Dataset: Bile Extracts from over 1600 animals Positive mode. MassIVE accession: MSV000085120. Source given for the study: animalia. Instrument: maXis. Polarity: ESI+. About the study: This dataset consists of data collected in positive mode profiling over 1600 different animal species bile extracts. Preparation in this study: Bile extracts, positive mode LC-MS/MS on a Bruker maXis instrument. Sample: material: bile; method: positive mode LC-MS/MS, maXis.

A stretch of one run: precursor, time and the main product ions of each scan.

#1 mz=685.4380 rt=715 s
176.0720 7
226.9557 13
277.9356 6
280.8998 5
685.4372 100

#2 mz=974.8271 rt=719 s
158.9655 13
226.9034 12
226.9510 100
294.9278 10
294.9516 10
362.8402 5
362.9223 32
430.8015 5
430.9141 35
497.9236 5
498.9051 21
566.8356 5
566.8882 13
769.4879 5

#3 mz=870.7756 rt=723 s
158.9697 21
176.0697 7
200.9540 10
226.9525 100
227.9620 7
294.9422 7
310.3080 9
327.2283 7
331.2562 10
362.9273 19
587.4908 12
868.7071 8
868.7964 9
870.7656 42

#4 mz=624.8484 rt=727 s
158.9670 11
200.9496 9
216.9198 23
218.9239 7
226.9504 22
331.9513 6
476.0003 7
477.9920 9
540.0046 16
541.0128 5
621.9225 6
622.0285 100
622.9462 6
623.0244 19

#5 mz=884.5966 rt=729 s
164.0107 17
198.0721 12
200.9533 14
206.0162 23
226.9492 38
260.0307 39
278.0355 18
290.0348 12
296.0465 100
326.0558 20
352.8987 8
589.5351 12
613.5560 16
709.5161 23

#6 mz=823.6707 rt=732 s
146.9859 42
158.9683 15
184.0772 46
200.9547 20
226.9507 73
336.9250 15
430.9069 18
640.6030 89
641.6021 33
764.5968 100
765.5369 21
765.5931 40
766.5936 18
823.6698 43

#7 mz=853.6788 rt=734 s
158.9689 36
200.9531 44
226.9529 100
310.9251 35
378.9112 33
666.6127 14
670.6123 90
671.6122 41
672.6108 16
672.6306 17
794.6018 88
795.6088 37
796.6052 23
853.6752 47

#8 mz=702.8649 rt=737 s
158.9658 19
184.0736 48
185.0801 4
226.8997 5
226.9519 100
227.9526 4
294.9394 5
362.9224 10
430.9124 4

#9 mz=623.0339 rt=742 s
289.9438 7
331.9514 8
351.9581 7
393.9713 20
413.9809 11
415.9674 15
455.9852 21
457.9772 9
475.9892 21
477.9908 36
540.0031 100
540.9979 10
558.0139 27
623.0375 83

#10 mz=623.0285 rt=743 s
289.9412 10
329.9576 6
331.9505 12
351.9449 7
393.9645 25
413.9724 20
415.9725 14
455.9912 18
475.9856 21
477.9916 44
540.0035 99
541.0110 10
558.0167 27
623.0314 100

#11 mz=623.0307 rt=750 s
289.9456 10
331.9541 14
351.9578 9
393.9675 27
395.9683 6
413.9773 13
415.9736 16
455.9875 26
475.9934 24
477.9891 37
540.0058 100
541.0067 11
558.0190 36
623.0328 85

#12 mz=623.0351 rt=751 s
289.9442 7
331.9510 13
351.9615 13
393.9684 22
413.9763 14
415.9703 16
455.9864 21
457.9857 6
475.9921 21
477.9912 44
540.0084 100
541.0083 12
558.0208 31
623.0316 86

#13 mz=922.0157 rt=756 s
301.1367 18
322.8200 4
585.8529 5
622.0311 10
778.0441 7
922.0087 100

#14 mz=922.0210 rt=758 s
301.1398 17
302.1484 5
541.4896 5
567.0302 4
621.9828 8
622.0341 10
643.9901 7
696.8105 4
789.9839 5
922.0154 100

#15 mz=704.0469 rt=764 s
184.0735 19
310.8777 5
379.2859 6
410.8934 6
449.9991 5
536.3827 6
564.0068 5
622.0087 11
643.8130 5
643.9000 13
644.0071 100
644.9894 13
645.0278 11

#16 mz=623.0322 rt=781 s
289.9427 9
331.9580 13
351.9606 9
393.9693 23
413.9786 14
415.9728 15
455.9868 19
457.9834 7
475.9914 24
477.9902 42
540.0056 100
541.0111 12
558.0164 41
623.0314 98

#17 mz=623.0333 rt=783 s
289.9430 8
331.9549 11
351.9605 7
393.9716 24
413.9743 13
415.9720 14
455.9888 19
457.9849 6
475.9937 24
477.9886 44
540.0054 100
541.0057 12
558.0181 31
623.0316 89

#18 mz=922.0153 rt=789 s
301.1405 14
302.1479 3
407.0133 2
451.9308 3
549.0519 3
561.4967 3
633.5394 3
922.0149 100

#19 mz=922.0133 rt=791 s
301.1446 10
453.9305 3
622.0298 3
746.7151 3
789.9509 2
790.0049 5
922.0168 100

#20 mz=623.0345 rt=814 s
289.9441 7
331.9547 13
351.9585 9
393.9716 24
413.9774 16
415.9720 13
455.9878 16
457.9831 6
475.9946 28
477.9897 40
540.0058 100
541.0115 12
558.0133 32
623.0314 94

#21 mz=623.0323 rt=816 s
289.9415 8
331.9534 12
351.9586 8
393.9710 23
413.9745 18
415.9691 13
455.9873 20
457.9825 7
475.9917 23
477.9900 41
540.0056 100
541.0085 11
558.0166 34
623.0330 97

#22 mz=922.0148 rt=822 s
643.9865 2
677.9537 2
922.0197 100

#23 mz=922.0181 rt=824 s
258.9751 3
301.1218 5
303.1549 3
381.2272 2
789.9769 2
922.0156 100
